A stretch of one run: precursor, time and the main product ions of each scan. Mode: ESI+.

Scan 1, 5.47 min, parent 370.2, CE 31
-----
  119.1[0.32]
  135.1[0.56]
  147.3[0.52]
  149.3[0.42]
  161.2[0.36]
  174.9[0.29]
  189.2[0.43]
  201.2[0.75]
  203.2[0.54]
  215.2[0.99]
  233.3[0.72]
  243.3[1.00]
  245.4[0.55]
  257.2[0.49]
  259.3[0.66]
  273.1[0.43]
  287.3[0.76]
  311.1[0.43]
  313.4[0.51]
  337.2[0.33]
  341.0[0.31]
  351.3[0.55]
-----

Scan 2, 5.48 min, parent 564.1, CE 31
-----
  287.3[0.16]
  293.0[0.16]
  322.3[0.14]
  353.2[0.13]
  379.6[0.19]
  425.4[0.25]
  465.4[0.39]
  488.6[0.18]
  491.4[0.15]
  503.0[0.23]
  503.6[0.17]
  507.3[0.16]
  516.8[0.18]
  527.3[0.18]
  530.5[0.37]
  531.4[0.88]
  532.4[0.26]
  536.7[0.19]
  545.4[0.71]
  546.5[0.22]
  547.3[0.36]
  562.4[1.00]
-----

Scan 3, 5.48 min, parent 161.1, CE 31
-----
  117.1[0.05]
  128.0[0.03]
  129.1[1.00]
  143.1[0.04]
-----

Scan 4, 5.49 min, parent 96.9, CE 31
-----
  55.1[1.00]
  68.9[0.24]
  79.4[0.33]
-----

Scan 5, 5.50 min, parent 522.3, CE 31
-----
  184.2[0.12]
  216.8[0.12]
  288.9[0.46]
  360.5[0.04]
  361.1[0.07]
  433.0[0.10]
  503.8[0.03]
  504.9[1.00]
-----

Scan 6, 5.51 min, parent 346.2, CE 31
-----
  285.0[0.03]
  311.3[0.22]
  313.0[0.07]
  329.1[1.00]
-----

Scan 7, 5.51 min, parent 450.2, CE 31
-----
  144.6[0.07]
  145.2[0.15]
  216.1[0.05]
  216.8[0.10]
  288.9[0.43]
  361.0[0.09]
  403.1[0.05]
  416.9[0.03]
  417.6[0.04]
  431.3[0.06]
  432.4[0.20]
  433.0[1.00]
-----

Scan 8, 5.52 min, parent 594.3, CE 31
-----
  216.8[0.09]
  288.9[0.64]
  360.2[0.06]
  361.0[0.14]
  432.2[0.03]
  432.9[0.19]
  504.5[0.06]
  505.2[0.08]
  577.0[1.00]
-----

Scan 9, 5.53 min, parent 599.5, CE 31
-----
  276.3[0.05]
  278.2[0.05]
  288.7[0.06]
  290.0[0.08]
  290.9[0.06]
  292.3[0.08]
  339.9[0.10]
  404.1[0.08]
  435.1[0.08]
  508.9[0.07]
  527.4[0.09]
  535.1[0.07]
  538.2[0.06]
  549.6[0.05]
  566.1[0.23]
  579.9[0.09]
  581.1[1.00]
  582.1[0.17]
  583.3[0.26]
  587.0[0.11]
  589.6[0.06]
  599.5[0.58]
-----

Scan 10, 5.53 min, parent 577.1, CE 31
-----
  392.3[0.03]
  543.5[0.05]
  557.5[0.04]
  558.4[0.09]
  559.5[0.12]
  575.4[1.00]
-----

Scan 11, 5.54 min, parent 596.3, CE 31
-----
  216.8[0.08]
  217.9[0.03]
  288.3[0.05]
  289.0[0.38]
  290.0[0.23]
  360.1[0.03]
  361.0[0.10]
  362.0[0.14]
  432.9[0.10]
  433.9[0.13]
  505.0[0.08]
  506.1[0.11]
  576.4[0.03]
  577.3[0.38]
  578.1[1.00]
-----

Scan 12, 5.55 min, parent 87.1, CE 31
-----
  55.1[1.00]
  57.1[0.10]
  69.1[0.48]
-----

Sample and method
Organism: Rattus norvegicus
Instrument: Thermo Q Exactive Orbitrap
Study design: Study of cerebral metabolite pools in rat brain after acute cocaine injection and after withdrawal following repeated cocaine, compared with controls.
Sample: material: brain tissue; method: positive mode, reversed phase C18-PFP; chromatography: Reversed phase; ACE Excel 2 C18-PFP (100 x 2.1mm, 2um)
Data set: Cocaine administration and withdrawal
